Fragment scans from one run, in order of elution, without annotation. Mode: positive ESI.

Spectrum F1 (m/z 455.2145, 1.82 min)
• 72.0811 → 3
• 116.0702 → 17
• 166.0499 → 5
• 177.1035 → 3
• 184.0644 → 3
• 195.0765 → 70
• 196.0808 → 6
• 223.0715 → 100
• 224.0722 → 17
• 294.1456 → 3
• 322.1380 → 6
• 323.1439 → 3

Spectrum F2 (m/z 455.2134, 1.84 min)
• 70.0639 → 4
• 95.0557 → 2
• 116.0700 → 12
• 122.0612 → 3
• 161.0694 → 5
• 166.0510 → 3
• 167.0816 → 2
• 179.0798 → 3
• 195.0764 → 62
• 196.0792 → 10
• 223.0715 → 100
• 224.0735 → 15
• 225.0787 → 2
• 232.1428 → 2
• 276.1323 → 2
• 294.1436 → 10
• 295.1477 → 2
• 322.1388 → 11

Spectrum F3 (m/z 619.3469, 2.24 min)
• 289.9438 → 5
• 290.9248 → 4
• 331.9542 → 11
• 333.9494 → 5
• 351.9623 → 8
• 353.9585 → 5
• 391.9759 → 5
• 393.9684 → 18
• 413.9777 → 14
• 415.9738 → 14
• 455.9885 → 19
• 457.9840 → 6
• 475.9932 → 23
• 477.9892 → 42
• 478.9891 → 5
• 540.0066 → 100
• 541.0098 → 7
• 558.0170 → 26

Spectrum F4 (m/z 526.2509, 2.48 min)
• 70.0660 → 7
• 72.0795 → 5
• 116.0721 → 5
• 120.0440 → 6
• 129.1021 → 5
• 173.0923 → 13
• 237.0883 → 18
• 248.1031 → 6
• 266.1136 → 42
• 267.1138 → 6
• 294.1089 → 100
• 295.1120 → 16
• 348.1762 → 5
• 365.1841 → 32
• 366.1858 → 10
• 393.1780 → 7
• 394.1794 → 5
• 509.2484 → 4

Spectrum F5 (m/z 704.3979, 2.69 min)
• 173.0929 → 8
• 177.0562 → 8
• 290.1886 → 6
• 317.1988 → 5
• 345.1920 → 22
• 373.1880 → 80
• 374.1915 → 14
• 444.2600 → 86
• 445.2637 → 13
• 472.2561 → 100
• 473.2584 → 33
• 490.2672 → 21
• 491.2718 → 7
• 543.3333 → 7
• 571.3252 → 40
• 572.3281 → 11
• 589.3356 → 8
• 590.3392 → 5

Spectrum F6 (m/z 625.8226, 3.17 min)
• 173.0914 → 3
• 189.0873 → 4
• 289.9399 → 2
• 331.9543 → 2
• 393.9731 → 3
• 415.9769 → 2
• 455.9901 → 4
• 457.9843 → 2
• 475.9926 → 3
• 477.9884 → 5
• 478.9976 → 5
• 540.0022 → 13
• 541.0097 → 9
• 542.0089 → 3
• 558.0085 → 3
• 622.0282 → 53
• 623.0312 → 100
• 624.0342 → 18

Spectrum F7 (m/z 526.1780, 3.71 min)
• 214.9499 → 3
• 232.9659 → 2
• 369.1771 → 4
• 387.1855 → 10
• 388.1892 → 2
• 405.1967 → 5
• 406.1954 → 2
• 423.2067 → 4
• 467.1411 → 4
• 485.1517 → 49
• 486.1578 → 16
• 487.1523 → 6
• 488.1639 → 2
• 503.1625 → 100
• 504.1659 → 25
• 505.1615 → 9
• 506.1633 → 2
• 521.1765 → 6

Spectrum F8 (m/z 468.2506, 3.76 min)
• 120.0774 → 2
• 225.1393 → 4
• 270.1398 → 3
• 271.1428 → 3
• 283.1389 → 3
• 285.1590 → 17
• 286.1641 → 7
• 299.1706 → 2
• 304.2048 → 2
• 343.1656 → 17
• 344.1733 → 100
• 345.1764 → 24
• 346.1766 → 3
• 361.0201 → 2
• 465.2679 → 3
• 468.2495 → 11

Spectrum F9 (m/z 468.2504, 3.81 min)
• 179.0969 → 1
• 180.0988 → 3
• 212.1274 → 1
• 225.1393 → 2
• 271.1418 → 3
• 272.1497 → 1
• 283.1492 → 2
• 284.1494 → 2
• 285.1589 → 20
• 286.1654 → 6
• 343.1652 → 19
• 344.1737 → 100
• 345.1773 → 24
• 346.1768 → 2
• 468.2502 → 5

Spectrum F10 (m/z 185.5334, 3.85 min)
• 84.9595 → 9
• 118.0398 → 9
• 137.0235 → 6
• 138.0084 → 4
• 146.0321 → 6
• 147.0092 → 14
• 150.0484 → 4
• 151.0227 → 7
• 152.0623 → 15
• 153.0704 → 6
• 154.0300 → 5
• 156.0152 → 32
• 160.0261 → 7
• 165.0194 → 31
• 174.0256 → 100
• 181.0661 → 13
• 182.0691 → 3
• 183.0300 → 13

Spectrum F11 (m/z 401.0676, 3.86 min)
• 119.0846 → 8
• 135.1170 → 3
• 161.1333 → 8
• 207.0351 → 4
• 232.1184 → 10
• 237.0563 → 4
• 255.0655 → 100
• 256.0684 → 20
• 274.0392 → 48
• 283.0428 → 23
• 293.0131 → 25
• 294.0220 → 5
• 311.0242 → 29
• 312.0273 → 6
• 329.0346 → 45
• 330.0361 → 8
• 339.0121 → 3
• 347.0439 → 8

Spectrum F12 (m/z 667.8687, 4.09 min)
• 70.0635 → 7
• 169.1331 → 5
• 172.0731 → 4
• 183.1490 → 10
• 197.1276 → 6
• 211.1441 → 12
• 214.1187 → 7
• 229.1549 → 100
• 230.1573 → 12
• 241.0943 → 4
• 259.1107 → 4
• 308.1979 → 4
• 353.1108 → 4
• 370.1403 → 4
• 407.2635 → 6
• 425.2764 → 4
• 549.3184 → 5
• 622.0324 → 11

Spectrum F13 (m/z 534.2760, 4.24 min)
• 130.0855 → 12
• 147.1108 → 12
• 337.2530 → 15
• 393.2112 → 12
• 411.2212 → 52
• 412.2218 → 14
• 429.2311 → 93
• 430.2356 → 28
• 447.2420 → 100
• 448.2457 → 33
• 465.2528 → 84
• 466.2523 → 25
• 483.2636 → 82
• 483.3584 → 30
• 484.2702 → 33
• 501.3692 → 22
• 511.2589 → 27
• 519.3730 → 15

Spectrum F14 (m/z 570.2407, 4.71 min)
• 355.2637 → 88
• 356.2666 → 18
• 373.2745 → 28
• 393.2126 → 18
• 411.2206 → 25
• 412.2273 → 10
• 429.2308 → 21
• 447.2477 → 19
• 491.1760 → 10
• 500.2892 → 6
• 509.1883 → 17
• 510.1876 → 7
• 511.1991 → 6
• 520.3109 → 9
• 527.1977 → 100
• 528.2030 → 30
• 545.2066 → 47
• 546.2131 → 17

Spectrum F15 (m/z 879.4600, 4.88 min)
• 91.0388 → 3
• 145.0479 → 8
• 163.0608 → 24
• 164.0609 → 3
• 325.1125 → 3
• 339.2722 → 6
• 340.2742 → 3
• 355.2653 → 10
• 356.2688 → 3
• 357.2789 → 100
• 358.2828 → 23
• 359.2862 → 5
• 373.2708 → 6
• 375.2906 → 10
• 376.2947 → 3
• 389.2712 → 2
• 391.2869 → 2
• 393.3011 → 2

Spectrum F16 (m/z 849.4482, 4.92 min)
• 86.0592 → 4
• 145.0485 → 9
• 163.0598 → 16
• 295.0947 → 10
• 339.2685 → 10
• 357.2794 → 100
• 358.2817 → 32
• 375.2867 → 13

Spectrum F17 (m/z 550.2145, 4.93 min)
• 395.2272 → 6
• 411.2219 → 56
• 412.2271 → 15
• 413.2356 → 6
• 429.1823 → 6
• 429.2307 → 56
• 430.2401 → 9
• 431.2396 → 12
• 447.2430 → 68
• 448.2477 → 19
• 449.2567 → 7
• 493.1909 → 10
• 509.1855 → 42
• 510.1915 → 19
• 511.2055 → 6
• 527.2001 → 100
• 528.1993 → 19
• 529.2086 → 24

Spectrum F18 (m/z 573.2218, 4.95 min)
• 164.9209 → 5
• 166.0883 → 28
• 177.1238 → 4
• 283.0582 → 15
• 448.1401 → 100
• 449.1425 → 24
• 450.1481 → 5
• 529.2055 → 5
• 571.2596 → 7

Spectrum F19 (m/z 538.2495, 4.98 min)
• 357.2786 → 6
• 463.2276 → 4
• 466.2595 → 4
• 502.2343 → 15
• 504.2733 → 4
• 505.2032 → 4
• 520.2407 → 20
• 521.2445 → 7
• 538.2531 → 100

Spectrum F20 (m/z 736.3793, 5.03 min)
• 85.0275 → 3
• 91.0380 → 4
• 127.0376 → 3
• 145.0507 → 9
• 163.0608 → 16
• 195.1378 → 3
• 221.1548 → 3
• 247.1728 → 3
• 321.2600 → 3
• 339.2687 → 6
• 357.2794 → 100
• 358.2810 → 28
• 359.2846 → 5
• 369.1745 → 4
• 375.2896 → 9
• 376.2934 → 3
• 378.1822 → 7
• 736.3746 → 3

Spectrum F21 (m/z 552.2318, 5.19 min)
• 357.2791 → 24
• 395.2260 → 77
• 396.2274 → 18
• 413.2373 → 98
• 414.2398 → 20
• 431.2464 → 40
• 432.2534 → 12
• 493.1947 → 78
• 494.1951 → 25
• 495.1962 → 7
• 511.2031 → 100
• 512.2074 → 34
• 513.2079 → 9
• 529.2143 → 82
• 530.2189 → 25
• 531.2144 → 10
• 547.2236 → 21
• 548.2240 → 6

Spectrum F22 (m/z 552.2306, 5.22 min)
• 357.2803 → 14
• 395.2263 → 76
• 396.2301 → 20
• 413.2357 → 91
• 414.2394 → 27
• 431.2485 → 38
• 432.2519 → 7
• 449.2574 → 8
• 493.1929 → 78
• 494.1952 → 23
• 495.1995 → 9
• 511.2031 → 96
• 512.2022 → 30
• 513.2045 → 11
• 529.2137 → 100
• 530.2193 → 26
• 531.2102 → 8
• 547.2256 → 20

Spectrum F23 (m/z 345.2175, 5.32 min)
• 85.0286 → 11
• 146.0597 → 21
• 147.0578 → 19
• 161.0707 → 15
• 162.0538 → 12
• 180.1031 → 18
• 184.0768 → 14
• 185.0741 → 12
• 201.0646 → 9
• 205.0599 → 12
• 206.0684 → 22
• 207.0724 → 9
• 216.0660 → 8
• 219.0755 → 21
• 284.2011 → 45
• 285.1978 → 100
• 286.1989 → 19
• 345.2178 → 33

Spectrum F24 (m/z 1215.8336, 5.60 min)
• 805.5335 → 2
• 819.5104 → 1
• 820.5114 → 2
• 821.5242 → 40
• 822.5291 → 21
• 823.5395 → 100
• 824.5435 → 50
• 825.5442 → 14
• 826.5466 → 3
• 827.5344 → 2
• 1215.8314 → 2

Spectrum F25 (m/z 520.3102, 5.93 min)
• 133.1042 → 8
• 135.1181 → 10
• 215.1427 → 8
• 357.2776 → 16
• 377.2844 → 9
• 395.2943 → 16
• 413.2401 → 22
• 414.2435 → 7
• 431.2476 → 100
• 432.2502 → 29
• 449.2581 → 85
• 450.2631 → 39
• 467.2672 → 35
• 468.2753 → 10
• 502.3001 → 10
• 517.3524 → 18
• 518.3520 → 9
• 520.3075 → 8

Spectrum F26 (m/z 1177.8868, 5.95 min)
• 195.1381 → 1
• 243.2109 → 1
• 321.2584 → 1
• 339.2690 → 8
• 340.2724 → 2
• 357.2798 → 100
• 358.2829 → 34
• 359.2858 → 4
• 375.2899 → 24
• 376.2932 → 6
• 393.3005 → 3
• 767.5824 → 4
• 768.5862 → 2
• 785.5930 → 19
• 786.5963 → 10
• 787.5999 → 3

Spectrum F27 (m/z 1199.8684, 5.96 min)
• 357.2797 → 2
• 413.2672 → 2
• 415.2828 → 100
• 416.2863 → 26
• 417.2889 → 4
• 433.2932 → 13
• 434.2967 → 3
• 608.4204 → 2
• 608.9216 → 2
• 807.5751 → 20
• 808.5780 → 11
• 809.5815 → 3

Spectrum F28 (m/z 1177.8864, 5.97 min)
• 195.1383 → 1
• 243.2111 → 1
• 321.2580 → 1
• 339.2689 → 8
• 340.2725 → 2
• 357.2797 → 100
• 357.8161 → 1
• 358.2828 → 35
• 359.2859 → 4
• 375.2899 → 23
• 376.2933 → 6
• 393.3003 → 3
• 767.5825 → 4
• 768.5853 → 2
• 785.5926 → 18
• 786.5959 → 10
• 787.5998 → 3

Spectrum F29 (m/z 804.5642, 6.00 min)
• 355.2635 → 3
• 356.2666 → 2
• 357.2797 → 21
• 358.2821 → 6
• 373.2749 → 2
• 374.2762 → 1
• 402.2592 → 1
• 408.3100 → 2
• 410.2578 → 2
• 411.2657 → 3
• 413.2668 → 100
• 414.2704 → 25
• 415.2822 → 63
• 416.2860 → 11
• 433.2934 → 8
• 447.2443 → 2
• 608.4178 → 3
• 608.9221 → 1

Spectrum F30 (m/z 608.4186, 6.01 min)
• 275.1994 → 6
• 355.2651 → 11
• 357.2789 → 100
• 358.2814 → 26
• 401.2561 → 7
• 401.7547 → 7
• 402.2599 → 8
• 410.2594 → 17
• 410.7628 → 9
• 411.2615 → 10
• 429.2321 → 37
• 430.2352 → 12
• 431.2486 → 22
• 447.2424 → 53
• 448.2461 → 13
• 449.2564 → 26
• 465.2535 → 9
• 467.2648 → 9

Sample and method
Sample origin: Acinonyx jubatus
MS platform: maXis
Material: feces
Method: C18 UHPLC, maXis Q-TOF, positive mode
Extract: 50% methanol
Treatment: diet transition phase 2
Title: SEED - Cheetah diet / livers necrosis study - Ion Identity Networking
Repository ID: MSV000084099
